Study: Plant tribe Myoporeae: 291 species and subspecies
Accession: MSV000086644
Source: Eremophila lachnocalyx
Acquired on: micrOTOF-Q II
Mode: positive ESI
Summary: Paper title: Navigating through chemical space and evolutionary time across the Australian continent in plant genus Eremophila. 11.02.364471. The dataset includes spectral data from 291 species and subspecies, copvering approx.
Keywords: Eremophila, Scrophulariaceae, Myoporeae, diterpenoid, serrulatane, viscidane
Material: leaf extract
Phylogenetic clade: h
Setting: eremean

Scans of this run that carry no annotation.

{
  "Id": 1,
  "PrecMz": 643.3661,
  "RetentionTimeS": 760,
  "peakList": [[119.0844, 6], [131.1160, 6], [147.1153, 5], [213.1253, 5], [215.1445, 8], [227.1384, 7], [231.1360, 13], [243.1332, 9], [245.1584, 22], [257.1901, 9], [271.2036, 34], [272.2073, 17], [273.1464, 28], [274.1516, 7], [275.1948, 14], [276.2069, 7], [289.2159, 13], [291.1585, 35], [292.1610, 10], [299.2006, 29], [309.1686, 76], [310.1777, 8], [317.2110, 100], [318.2112, 17], [335.2235, 26], [607.3656, 10], [625.3727, 60], [626.3799, 30]]
}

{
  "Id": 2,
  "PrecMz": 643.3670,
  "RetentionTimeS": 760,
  "peakList": [[145.1035, 8], [147.0799, 8], [189.1214, 12], [213.1243, 10], [215.1452, 9], [227.1396, 20], [231.1391, 15], [245.1567, 19], [249.1452, 11], [253.1987, 9], [257.1862, 36], [271.2059, 61], [272.2078, 10], [273.1477, 37], [275.2011, 25], [289.2077, 13], [291.1558, 48], [299.1983, 23], [309.1721, 100], [310.1789, 10], [317.2101, 84], [318.2129, 30], [335.2231, 21], [336.2211, 12], [607.3653, 24], [608.3616, 11], [625.3762, 80], [626.3810, 35]]
}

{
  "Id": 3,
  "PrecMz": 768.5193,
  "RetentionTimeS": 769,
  "peakList": [[127.0692, 4], [376.2574, 100], [377.2595, 25], [378.2452, 9], [393.2940, 41], [394.2845, 29]]
}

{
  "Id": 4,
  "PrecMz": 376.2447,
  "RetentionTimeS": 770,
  "peakList": [[102.0820, 4], [121.1068, 3], [209.1269, 33], [210.1292, 4], [213.1111, 4], [218.1280, 8], [219.1144, 4], [275.1718, 13], [276.1866, 4], [292.2011, 60], [293.1884, 69], [294.1866, 13], [299.1774, 3], [302.1846, 100], [303.1887, 16], [311.2148, 3], [343.2314, 4], [344.2248, 4], [358.2486, 11], [359.2416, 5], [359.2857, 4]]
}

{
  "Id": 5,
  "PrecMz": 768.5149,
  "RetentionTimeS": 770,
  "peakList": [[293.1112, 3], [376.2599, 100], [376.4149, 5], [377.2570, 21], [378.2743, 5], [393.2864, 68], [393.3994, 6], [394.2874, 29], [395.2666, 4], [644.1247, 3]]
}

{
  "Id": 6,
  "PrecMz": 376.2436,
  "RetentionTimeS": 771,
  "peakList": [[126.0546, 5], [208.1522, 6], [209.1318, 35], [210.1078, 5], [218.1276, 12], [219.1131, 8], [275.1723, 17], [292.2028, 80], [293.1887, 70], [294.1878, 11], [295.1912, 4], [302.1849, 100], [303.1900, 23], [358.2500, 17]]
}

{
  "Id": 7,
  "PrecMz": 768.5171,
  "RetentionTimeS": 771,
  "peakList": [[376.2603, 100], [377.2634, 27], [378.2624, 3], [378.2991, 3], [393.2883, 68], [394.2895, 24], [395.2868, 4]]
}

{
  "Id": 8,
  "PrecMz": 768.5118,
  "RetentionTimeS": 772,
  "peakList": [[376.2590, 100], [377.2662, 28], [378.2657, 5], [393.2836, 88], [393.4498, 2], [394.2861, 23], [395.2961, 4], [752.5417, 2]]
}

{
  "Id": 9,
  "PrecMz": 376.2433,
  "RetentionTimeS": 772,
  "peakList": [[208.1437, 6], [209.1301, 34], [210.1294, 11], [218.1285, 10], [218.1622, 5], [219.1095, 4], [275.1761, 14], [292.2007, 71], [293.1880, 66], [294.1897, 12], [302.1850, 100], [303.1957, 16], [358.2486, 17], [359.2486, 5]]
}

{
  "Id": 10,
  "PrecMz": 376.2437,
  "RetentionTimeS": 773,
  "peakList": [[57.0678, 4], [126.0552, 4], [208.1389, 6], [209.1288, 36], [209.2598, 3], [210.1286, 6], [218.1271, 12], [274.1924, 4], [275.1738, 15], [276.1729, 4], [292.2021, 49], [293.1873, 81], [294.1898, 10], [302.1849, 100], [303.1893, 20], [304.1819, 4], [343.2139, 4], [358.2428, 17], [359.2655, 3]]
}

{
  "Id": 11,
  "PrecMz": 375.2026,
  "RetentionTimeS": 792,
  "peakList": [[67.0535, 40], [83.0481, 58], [83.0854, 12], [95.0504, 100], [96.0540, 17], [105.0746, 15], [113.0984, 15], [131.0883, 13], [133.0986, 18], [136.0741, 12], [147.0846, 17], [161.1346, 12], [163.1380, 14], [174.1418, 14], [177.1193, 18], [185.0935, 14], [189.1536, 17], [201.1259, 41], [209.1269, 12], [215.1157, 12], [243.1272, 15], [247.1318, 17], [292.2005, 31], [293.1879, 17], [294.1815, 12], [302.1854, 30], [315.1890, 16], [317.2116, 14]]
}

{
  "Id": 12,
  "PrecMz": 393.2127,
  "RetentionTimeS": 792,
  "peakList": [[67.0567, 5], [95.0514, 12], [96.0486, 4], [119.0820, 10], [121.1018, 6], [133.0989, 10], [147.0818, 5], [163.1071, 6], [173.1324, 6], [175.1508, 10], [191.1431, 29], [201.1261, 10], [203.1494, 5], [219.1385, 26], [220.1469, 7], [233.1655, 6], [237.1520, 6], [241.1923, 7], [251.1643, 6], [255.1553, 7], [259.1327, 5], [265.1411, 6], [297.1695, 17], [298.1839, 7], [315.1939, 6], [376.2608, 100], [377.2608, 23], [378.2589, 5]]
}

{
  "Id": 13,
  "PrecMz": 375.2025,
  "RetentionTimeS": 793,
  "peakList": [[67.0523, 12], [68.0596, 9], [69.0683, 16], [83.0499, 70], [95.0490, 100], [96.1108, 8], [107.0820, 8], [113.0941, 9], [121.1248, 9], [123.0424, 14], [131.0894, 8], [157.1183, 7], [173.1295, 23], [185.1021, 8], [191.1423, 29], [192.1465, 8], [201.1279, 62], [201.1717, 8], [202.1266, 12], [219.1307, 11], [241.1931, 9], [267.2767, 8], [271.1747, 8], [292.1923, 9], [293.1826, 8], [297.1787, 10], [302.1858, 13], [315.1948, 18]]
}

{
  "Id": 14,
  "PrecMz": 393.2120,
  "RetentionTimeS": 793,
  "peakList": [[67.0565, 10], [83.0469, 7], [95.0480, 22], [119.0839, 8], [121.1007, 9], [123.1158, 8], [131.0832, 6], [133.1014, 25], [159.0766, 6], [173.1409, 6], [175.1463, 19], [191.1431, 33], [192.1455, 8], [201.1279, 40], [202.1402, 5], [209.1490, 7], [217.1556, 7], [219.1386, 27], [220.1437, 12], [233.1521, 11], [251.1637, 11], [255.1523, 9], [297.1745, 27], [298.1756, 10], [302.2107, 6], [315.1913, 8], [376.2586, 100], [377.2616, 34]]
}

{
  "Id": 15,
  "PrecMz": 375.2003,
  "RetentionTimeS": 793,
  "peakList": [[67.0529, 23], [83.0480, 75], [95.0495, 100], [95.0880, 9], [97.1012, 10], [113.0956, 8], [119.0859, 8], [121.1002, 9], [133.1007, 10], [163.1479, 9], [171.1221, 9], [173.1316, 15], [177.1293, 13], [191.1416, 38], [193.1527, 8], [201.1258, 62], [202.1357, 12], [209.1310, 8], [213.1217, 8], [219.1485, 9], [241.1955, 17], [255.1772, 10], [269.1835, 13], [292.2052, 9], [293.1962, 8], [297.1797, 22], [315.1945, 53], [316.1960, 8]]
}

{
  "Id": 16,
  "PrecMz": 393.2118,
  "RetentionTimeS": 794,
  "peakList": [[83.0494, 13], [95.0493, 49], [95.0830, 16], [96.0542, 11], [97.0644, 14], [113.0979, 11], [119.0845, 28], [133.1004, 36], [173.1326, 12], [175.1093, 8], [175.1473, 28], [191.1414, 100], [192.1474, 11], [201.1288, 44], [202.1334, 9], [209.1474, 15], [219.1379, 50], [220.1412, 13], [233.1603, 13], [237.1507, 12], [245.1485, 9], [251.1618, 12], [252.1652, 10], [255.1597, 26], [297.1694, 46], [315.1942, 13], [376.2590, 90], [377.2622, 35]]
}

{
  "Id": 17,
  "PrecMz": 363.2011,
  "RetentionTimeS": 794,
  "peakList": [[93.0685, 13], [95.0850, 26], [119.0888, 12], [121.0640, 29], [131.0847, 13], [135.0801, 18], [145.1031, 24], [147.0789, 34], [147.1079, 14], [159.1125, 12], [161.0964, 100], [162.0976, 12], [173.0972, 23], [175.1101, 22], [183.1144, 13], [185.1335, 12], [187.1082, 16], [189.1264, 43], [215.1383, 20], [225.1267, 12], [239.1795, 32], [241.1547, 20], [243.1763, 17], [257.1898, 49], [258.1905, 13], [267.1753, 30], [285.1832, 65], [286.1866, 24]]
}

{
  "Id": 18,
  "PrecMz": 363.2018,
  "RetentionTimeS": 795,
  "peakList": [[95.0867, 26], [121.0644, 30], [131.0857, 17], [133.0989, 17], [135.0812, 21], [145.1018, 21], [147.0810, 31], [147.1141, 17], [149.0977, 14], [161.0965, 100], [162.1011, 15], [173.0950, 25], [173.1298, 15], [175.1105, 18], [185.1321, 18], [187.1091, 17], [189.1256, 48], [201.1277, 15], [203.1413, 14], [215.1414, 15], [225.1278, 16], [229.1939, 20], [239.1804, 23], [243.1714, 18], [257.1906, 57], [267.1735, 32], [268.1757, 14], [285.1847, 66]]
}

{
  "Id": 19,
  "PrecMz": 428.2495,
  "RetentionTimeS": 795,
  "peakList": [[95.0499, 73], [95.0876, 17], [113.0976, 53], [119.0857, 19], [121.1004, 10], [133.1006, 10], [173.1357, 11], [175.1476, 27], [191.1431, 48], [192.1450, 14], [201.1272, 100], [202.1304, 26], [209.1558, 10], [219.1391, 46], [220.1494, 9], [231.1404, 16], [237.1499, 23], [245.1474, 13], [247.1251, 9], [255.1603, 12], [269.1898, 25], [297.1748, 78], [298.1733, 16], [315.1926, 36], [333.2028, 18], [333.2564, 12], [375.2160, 44], [376.2263, 13]]
}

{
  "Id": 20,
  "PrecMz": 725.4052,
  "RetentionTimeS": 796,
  "peakList": [[161.0928, 3], [257.1895, 4], [285.1869, 13], [286.1857, 3], [313.1782, 20], [314.1901, 3], [331.1884, 32], [332.1903, 6], [345.2077, 18], [346.2166, 4], [349.2000, 16], [350.2067, 3], [351.2041, 2], [363.2157, 100], [364.2195, 20], [365.2164, 4]]
}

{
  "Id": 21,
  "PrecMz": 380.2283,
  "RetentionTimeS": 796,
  "peakList": [[95.0857, 9], [121.0651, 9], [121.1020, 11], [135.0813, 13], [147.0788, 25], [147.1123, 9], [159.1181, 12], [161.0967, 58], [162.0982, 9], [173.0973, 11], [175.1140, 11], [189.1292, 34], [203.1362, 9], [215.1471, 13], [229.2015, 10], [239.1792, 25], [241.1551, 9], [243.1740, 11], [257.1894, 58], [258.1955, 13], [267.1757, 46], [268.1752, 10], [285.1858, 100], [286.1869, 17], [303.1958, 19], [313.1786, 28], [331.1907, 31], [345.2038, 19]]
}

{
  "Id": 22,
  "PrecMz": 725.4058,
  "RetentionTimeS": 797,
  "peakList": [[257.1906, 3], [285.1838, 9], [303.1867, 3], [313.1793, 14], [314.1801, 4], [331.1890, 29], [332.1949, 6], [345.2065, 15], [346.2093, 5], [349.2008, 12], [350.2046, 3], [363.2169, 100], [364.2212, 18]]
}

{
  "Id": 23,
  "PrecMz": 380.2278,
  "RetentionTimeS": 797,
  "peakList": [[95.0854, 15], [135.0803, 12], [145.0995, 12], [147.0799, 13], [147.1140, 10], [159.1168, 15], [161.0969, 66], [162.0963, 11], [173.1332, 8], [185.1251, 10], [187.1125, 12], [189.1282, 27], [203.1083, 9], [215.1427, 12], [227.1608, 8], [229.1977, 8], [239.1816, 16], [241.1577, 11], [243.1767, 10], [257.1881, 58], [267.1745, 24], [285.1843, 100], [286.1882, 24], [303.1949, 14], [313.1788, 22], [314.1809, 8], [331.1924, 23], [332.1885, 9]]
}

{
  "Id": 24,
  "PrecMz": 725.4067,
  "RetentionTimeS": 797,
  "peakList": [[257.1889, 3], [285.1850, 9], [286.1816, 2], [303.1977, 2], [313.1776, 13], [314.1827, 3], [331.1908, 27], [332.1951, 4], [345.2056, 16], [346.2085, 5], [349.2012, 15], [350.2040, 3], [363.2156, 100], [364.2203, 20], [365.2218, 2]]
}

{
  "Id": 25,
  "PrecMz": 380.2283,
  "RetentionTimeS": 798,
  "peakList": [[95.0846, 10], [121.0630, 8], [123.1133, 8], [145.1019, 10], [147.0788, 19], [147.1124, 8], [161.0964, 60], [162.0987, 13], [185.1351, 16], [187.1094, 9], [189.0913, 9], [189.1294, 28], [203.1436, 9], [213.1331, 9], [225.1602, 8], [239.1838, 15], [241.1591, 10], [243.1738, 15], [249.1474, 11], [257.1892, 51], [258.1953, 9], [267.1743, 33], [285.1841, 100], [286.1861, 25], [295.1644, 14], [303.1931, 14], [313.1777, 26], [331.1892, 17]]
}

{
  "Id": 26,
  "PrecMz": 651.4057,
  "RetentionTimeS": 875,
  "peakList": [[131.0843, 10], [147.1225, 9], [161.0966, 7], [191.1176, 7], [199.1460, 8], [215.1430, 12], [243.1480, 7], [243.2048, 9], [253.1947, 16], [257.1886, 21], [271.2059, 100], [272.2057, 18], [273.2130, 10], [275.1979, 10], [281.1924, 9], [299.1993, 35], [300.1989, 6], [300.2827, 6], [301.2139, 13], [317.2114, 78], [318.2104, 18], [335.2163, 14], [615.3995, 10], [616.4241, 10], [617.4150, 8], [633.4082, 20], [634.4113, 13], [651.4077, 8]]
}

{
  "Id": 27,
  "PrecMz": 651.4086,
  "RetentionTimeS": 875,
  "peakList": [[109.1018, 10], [119.0862, 11], [131.0865, 7], [145.1045, 8], [161.1054, 9], [201.1251, 9], [214.1265, 7], [235.1429, 8], [243.1393, 8], [243.2134, 8], [253.1970, 20], [257.1886, 32], [261.1522, 9], [271.2048, 91], [272.2075, 16], [275.1988, 12], [281.1874, 12], [289.2166, 10], [299.1964, 64], [300.2133, 9], [300.2505, 11], [301.2177, 21], [317.2113, 100], [318.2150, 17], [335.2292, 15], [615.4100, 14], [633.4197, 37], [634.4148, 11]]
}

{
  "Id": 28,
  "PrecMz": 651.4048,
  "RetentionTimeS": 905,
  "peakList": [[119.0883, 11], [123.1174, 7], [131.0911, 9], [159.1103, 6], [161.0977, 6], [171.1170, 8], [173.0997, 6], [199.1445, 11], [215.1437, 6], [243.1321, 9], [243.2147, 8], [245.1516, 6], [253.1921, 16], [257.1837, 24], [271.2054, 100], [272.2068, 13], [273.1939, 6], [276.2155, 6], [289.2110, 12], [299.2009, 26], [300.2065, 9], [301.2194, 13], [317.2110, 63], [318.2111, 14], [617.4292, 7], [633.4095, 22], [634.4237, 13], [635.4377, 11]]
}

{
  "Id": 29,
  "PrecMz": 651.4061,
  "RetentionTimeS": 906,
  "peakList": [[95.0848, 8], [131.0850, 19], [145.0989, 11], [147.1114, 8], [161.1028, 8], [173.1422, 8], [187.1156, 8], [199.1458, 8], [215.1443, 9], [245.1674, 10], [253.1928, 16], [257.1855, 20], [261.1583, 13], [265.1875, 8], [271.2076, 84], [272.2080, 21], [283.2096, 12], [289.2201, 18], [299.1997, 37], [300.1978, 10], [301.2066, 9], [317.2125, 100], [318.2121, 28], [335.2119, 10], [617.4098, 12], [633.4128, 37], [634.4145, 17], [635.4357, 18]]
}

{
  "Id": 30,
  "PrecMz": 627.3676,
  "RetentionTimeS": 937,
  "peakList": [[107.0867, 6], [147.0811, 6], [166.0965, 5], [215.1458, 9], [229.1488, 10], [231.1689, 6], [233.1514, 6], [239.1740, 6], [247.1666, 5], [257.1561, 8], [257.1956, 15], [258.1952, 9], [271.2005, 21], [275.1929, 35], [276.1714, 7], [276.2113, 9], [281.1786, 5], [289.2171, 8], [290.2138, 6], [293.1759, 72], [294.1835, 15], [299.2014, 14], [300.1988, 8], [317.2098, 100], [318.2202, 15], [335.2210, 67], [336.2250, 25], [627.3629, 11]]
}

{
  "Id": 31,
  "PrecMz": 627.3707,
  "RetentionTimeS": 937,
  "peakList": [[81.0699, 6], [147.0803, 6], [161.0938, 7], [173.0965, 5], [201.1304, 8], [213.1240, 5], [229.1537, 9], [233.1526, 7], [239.2357, 6], [247.1561, 6], [253.2090, 6], [257.1517, 15], [257.1878, 33], [271.2115, 24], [272.2037, 7], [275.1953, 45], [279.1588, 5], [289.2122, 11], [290.2163, 6], [293.1777, 54], [293.3323, 5], [294.1725, 9], [299.1996, 13], [317.2096, 100], [318.2185, 24], [335.2215, 84], [336.2235, 18], [627.3765, 6]]
}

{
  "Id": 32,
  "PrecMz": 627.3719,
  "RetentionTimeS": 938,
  "peakList": [[101.0546, 3], [119.0926, 3], [127.1155, 4], [135.0776, 3], [147.0783, 8], [159.0853, 3], [161.0900, 4], [175.1084, 4], [211.1740, 3], [215.1415, 8], [217.1654, 4], [231.1372, 4], [233.1556, 6], [245.1516, 5], [257.1888, 16], [271.2081, 17], [275.1856, 27], [276.1720, 6], [276.2059, 14], [289.2156, 15], [290.2188, 7], [293.1746, 56], [294.1822, 9], [299.1967, 21], [317.2091, 100], [318.2183, 23], [335.2219, 79], [336.2249, 23]]
}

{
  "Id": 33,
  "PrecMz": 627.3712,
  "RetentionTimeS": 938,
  "peakList": [[189.1544, 5], [191.1500, 5], [193.1510, 10], [197.1482, 6], [213.1286, 5], [215.1388, 9], [229.1643, 6], [231.1369, 6], [245.1526, 7], [247.1702, 6], [257.1853, 25], [258.1885, 6], [271.2074, 27], [272.2261, 8], [275.1998, 26], [276.1870, 9], [289.2141, 10], [291.2286, 5], [293.1722, 64], [294.1826, 16], [295.1950, 5], [299.2014, 14], [300.1925, 6], [317.2124, 100], [318.2153, 30], [335.2198, 94], [336.2247, 27], [609.4096, 5]]
}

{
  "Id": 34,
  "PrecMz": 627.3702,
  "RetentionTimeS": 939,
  "peakList": [[147.0817, 5], [161.0987, 5], [173.0945, 4], [211.1478, 5], [215.1462, 8], [229.1544, 8], [231.1344, 5], [233.1565, 5], [245.1483, 6], [247.1521, 4], [257.1831, 17], [271.2105, 18], [272.2090, 5], [275.2000, 48], [276.1706, 9], [276.2056, 8], [289.2207, 10], [293.1745, 54], [294.1766, 17], [299.2044, 24], [300.2059, 5], [309.1635, 4], [317.2119, 100], [318.2145, 24], [319.2248, 5], [335.2209, 65], [336.2305, 13], [627.3746, 11]]
}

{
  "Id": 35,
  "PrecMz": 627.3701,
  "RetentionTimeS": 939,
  "peakList": [[147.0794, 5], [160.0866, 5], [161.0897, 6], [173.0999, 5], [187.1117, 5], [229.1576, 9], [229.2079, 4], [233.1460, 6], [246.1610, 6], [257.1890, 18], [258.1950, 5], [271.2047, 16], [275.1628, 36], [275.1945, 30], [276.1580, 6], [276.2049, 7], [289.2159, 17], [290.2150, 5], [293.1762, 60], [294.1774, 14], [299.2010, 15], [309.1768, 5], [317.2128, 100], [318.2112, 23], [318.3182, 4], [335.2223, 69], [336.2227, 20], [610.3793, 5]]
}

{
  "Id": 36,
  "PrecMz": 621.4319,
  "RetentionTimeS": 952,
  "peakList": [[81.0712, 17], [83.0858, 17], [95.0865, 10], [121.0650, 16], [123.1156, 26], [163.1505, 10], [179.1051, 45], [187.1466, 16], [193.1185, 14], [201.1656, 18], [215.1475, 12], [219.1383, 16], [221.1525, 16], [233.1518, 54], [234.1605, 13], [241.1954, 16], [247.1703, 33], [255.2064, 13], [257.2248, 67], [258.2329, 16], [259.2079, 20], [273.2227, 17], [285.2168, 33], [301.2176, 65], [303.2323, 100], [304.2372, 24], [319.2219, 72], [320.2301, 28]]
}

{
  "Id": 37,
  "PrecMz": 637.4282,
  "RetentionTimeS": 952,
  "peakList": [[109.1022, 6], [121.0630, 9], [123.1130, 3], [133.0982, 3], [135.0814, 5], [149.1305, 3], [161.0930, 5], [163.1512, 3], [189.0865, 3], [191.1460, 3], [201.1608, 3], [207.0993, 3], [217.1574, 4], [231.2096, 3], [233.1524, 7], [241.2029, 6], [245.1570, 3], [255.2056, 12], [256.2098, 3], [259.2057, 28], [260.2040, 3], [273.2214, 27], [283.2094, 7], [301.2158, 86], [302.2197, 17], [303.2297, 2], [319.2262, 100], [320.2308, 24]]
}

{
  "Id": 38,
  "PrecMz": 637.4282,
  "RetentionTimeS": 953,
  "peakList": [[109.1010, 3], [121.0649, 8], [135.0809, 4], [135.1166, 2], [147.0795, 3], [177.1256, 2], [207.0991, 5], [233.1570, 3], [241.1947, 7], [245.1493, 4], [255.2114, 8], [259.2061, 17], [260.2070, 3], [273.2216, 20], [274.2264, 4], [283.2078, 5], [301.2167, 73], [302.2220, 15], [319.2263, 100], [320.2294, 25], [321.2339, 2]]
}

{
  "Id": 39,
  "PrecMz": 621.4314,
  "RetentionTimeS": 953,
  "peakList": [[69.0717, 10], [81.0709, 10], [83.0876, 21], [105.0697, 9], [109.1019, 11], [121.0653, 15], [123.1169, 17], [165.0906, 10], [179.1062, 47], [187.1466, 14], [201.1622, 16], [215.1417, 11], [219.1391, 16], [221.1536, 14], [233.1531, 56], [241.1945, 9], [247.1694, 37], [257.2275, 77], [258.2321, 13], [259.2018, 19], [273.2186, 19], [285.2195, 33], [301.2163, 59], [302.2212, 17], [303.2321, 100], [304.2386, 17], [319.2259, 73], [320.2343, 19]]
}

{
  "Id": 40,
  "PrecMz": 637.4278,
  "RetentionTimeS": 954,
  "peakList": [[95.0846, 2], [109.1017, 3], [121.0644, 8], [123.1149, 2], [135.0806, 5], [147.0798, 3], [163.1122, 2], [187.1474, 2], [189.0889, 3], [191.1092, 2], [191.1398, 2], [207.1018, 4], [217.1583, 3], [231.2068, 2], [233.1537, 6], [241.1950, 6], [245.1530, 4], [255.2100, 9], [259.2060, 19], [260.2078, 4], [273.2209, 21], [274.2246, 5], [283.2059, 5], [301.2155, 81], [302.2185, 15], [319.2266, 100], [320.2290, 23], [321.2303, 2]]
}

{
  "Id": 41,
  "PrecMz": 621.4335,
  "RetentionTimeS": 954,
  "peakList": [[69.0688, 10], [81.0710, 13], [83.0861, 15], [109.1001, 12], [123.1168, 13], [165.0893, 11], [179.1092, 42], [180.1067, 9], [193.1234, 9], [201.1662, 23], [215.1496, 10], [219.1391, 10], [221.1523, 11], [229.1630, 10], [233.1544, 44], [247.1682, 30], [248.1728, 9], [257.2270, 57], [258.2268, 10], [259.2062, 14], [273.2216, 22], [285.2252, 23], [301.2157, 65], [302.2191, 11], [303.2312, 100], [304.2363, 21], [319.2249, 68], [320.2315, 17]]
}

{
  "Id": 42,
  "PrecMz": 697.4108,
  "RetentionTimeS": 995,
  "peakList": [[161.1021, 9], [201.1424, 9], [215.1407, 7], [257.1869, 13], [261.1451, 8], [271.2014, 34], [272.2085, 7], [275.1940, 10], [276.2015, 7], [285.1794, 39], [289.7262, 7], [299.2042, 21], [313.1824, 26], [314.1769, 8], [317.2115, 55], [317.3097, 7], [318.2205, 8], [331.1900, 49], [335.2192, 19], [345.2087, 25], [349.2028, 22], [363.2202, 100], [363.3041, 14], [364.2186, 21], [364.2888, 8], [679.4193, 47], [680.4201, 31], [680.5481, 10]]
}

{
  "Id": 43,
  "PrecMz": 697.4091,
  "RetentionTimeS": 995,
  "peakList": [[133.0941, 6], [215.1465, 10], [225.1996, 6], [229.1573, 7], [243.1819, 8], [257.1884, 15], [261.1459, 11], [271.2047, 17], [272.2067, 10], [275.2031, 10], [285.1842, 20], [285.2234, 12], [299.1964, 16], [299.2466, 9], [313.1856, 33], [317.2138, 35], [331.1875, 52], [332.1975, 8], [335.2170, 7], [345.2027, 33], [349.2054, 17], [363.2204, 100], [364.2114, 26], [661.4459, 6], [679.4197, 33], [679.5063, 18], [680.4207, 22], [681.4185, 6]]
}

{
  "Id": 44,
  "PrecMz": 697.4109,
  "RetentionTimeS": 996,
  "peakList": [[161.0935, 8], [230.1526, 6], [249.2239, 6], [257.1919, 13], [271.2022, 29], [272.2042, 6], [275.1959, 10], [285.1863, 20], [289.2341, 9], [299.1947, 10], [300.2018, 11], [313.1771, 24], [314.1740, 6], [317.2054, 32], [331.1898, 35], [332.1980, 9], [335.2275, 6], [345.2006, 25], [346.2077, 9], [349.1938, 25], [363.2123, 100], [364.2201, 25], [481.1001, 6], [661.3914, 10], [665.4067, 7], [679.4188, 55], [680.4291, 13], [681.4326, 10]]
}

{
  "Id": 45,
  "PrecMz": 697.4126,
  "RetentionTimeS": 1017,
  "peakList": [[161.0954, 14], [243.1682, 11], [253.2042, 10], [257.1950, 16], [271.2063, 25], [275.1996, 9], [285.1837, 12], [286.1906, 7], [299.1985, 15], [303.1955, 8], [313.1810, 25], [314.1746, 8], [317.2046, 33], [318.2174, 12], [331.1865, 32], [331.2758, 7], [332.2072, 10], [345.2032, 26], [346.2193, 6], [349.1973, 15], [350.1992, 7], [363.2145, 100], [364.2261, 13], [364.2809, 9], [661.4142, 7], [679.4267, 53], [680.4436, 22], [681.4348, 8]]
}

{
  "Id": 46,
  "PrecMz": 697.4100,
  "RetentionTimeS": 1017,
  "peakList": [[73.0011, 7], [131.0866, 7], [161.0933, 7], [185.1375, 7], [215.1490, 7], [231.1402, 7], [243.1771, 9], [253.1966, 7], [257.1914, 22], [267.1790, 10], [271.2142, 30], [272.2036, 13], [285.1859, 33], [299.2038, 32], [300.1998, 7], [313.1762, 14], [314.1782, 8], [317.2089, 41], [318.2059, 13], [331.1977, 45], [345.2077, 26], [346.2149, 8], [349.2019, 20], [363.2157, 100], [364.2229, 17], [679.4247, 65], [680.4255, 27], [680.4919, 18]]
}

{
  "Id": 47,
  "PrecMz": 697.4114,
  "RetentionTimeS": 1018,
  "peakList": [[145.1013, 7], [147.0772, 8], [161.0973, 14], [189.1242, 8], [253.1965, 9], [257.1859, 16], [271.2057, 33], [272.2091, 7], [275.2060, 8], [285.1877, 21], [289.2153, 9], [299.1960, 23], [303.1949, 11], [313.1736, 33], [317.2059, 54], [318.2061, 19], [331.1882, 34], [332.1844, 13], [345.2063, 34], [349.2021, 24], [349.2474, 7], [350.2078, 8], [363.2199, 100], [364.2107, 18], [365.2159, 16], [679.4106, 66], [680.4333, 35], [681.4238, 7]]
}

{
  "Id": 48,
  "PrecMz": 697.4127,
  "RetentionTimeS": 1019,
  "peakList": [[243.1709, 5], [253.1938, 6], [257.1878, 16], [261.1885, 6], [271.2043, 22], [272.2032, 6], [275.1940, 8], [285.1869, 22], [289.2157, 7], [299.1949, 10], [303.1907, 10], [313.1806, 28], [314.1663, 6], [316.2372, 6], [317.2099, 38], [318.2189, 12], [318.3343, 7], [331.1863, 38], [331.2444, 12], [332.1947, 17], [332.2514, 8], [345.2095, 27], [346.2024, 13], [349.1982, 18], [363.2153, 100], [364.2260, 14], [679.4238, 59], [680.4255, 29]]
}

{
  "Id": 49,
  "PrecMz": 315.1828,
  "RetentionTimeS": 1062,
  "peakList": [[67.0529, 14], [81.0687, 15], [109.1012, 100], [110.1030, 6], [189.0925, 6], [207.1029, 17], [232.1347, 5], [241.1176, 6], [287.2084, 6]]
}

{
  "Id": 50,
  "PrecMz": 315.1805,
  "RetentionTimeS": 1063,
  "peakList": [[67.0536, 12], [68.0572, 3], [81.0688, 6], [107.0814, 4], [109.1018, 100], [110.1026, 20], [131.0854, 3], [132.0854, 3], [161.1176, 3], [171.0799, 3], [189.0924, 7], [189.1331, 4], [206.1360, 4], [207.1028, 12], [231.1045, 7]]
}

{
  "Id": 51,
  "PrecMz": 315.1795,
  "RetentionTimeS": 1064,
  "peakList": [[65.0355, 2], [67.0531, 19], [69.0700, 2], [81.0704, 7], [105.0723, 2], [107.0844, 3], [109.1005, 100], [110.1029, 11], [139.0446, 2], [145.0992, 2], [151.0753, 2], [189.0903, 9], [207.0997, 13], [208.1044, 3], [231.0997, 2]]
}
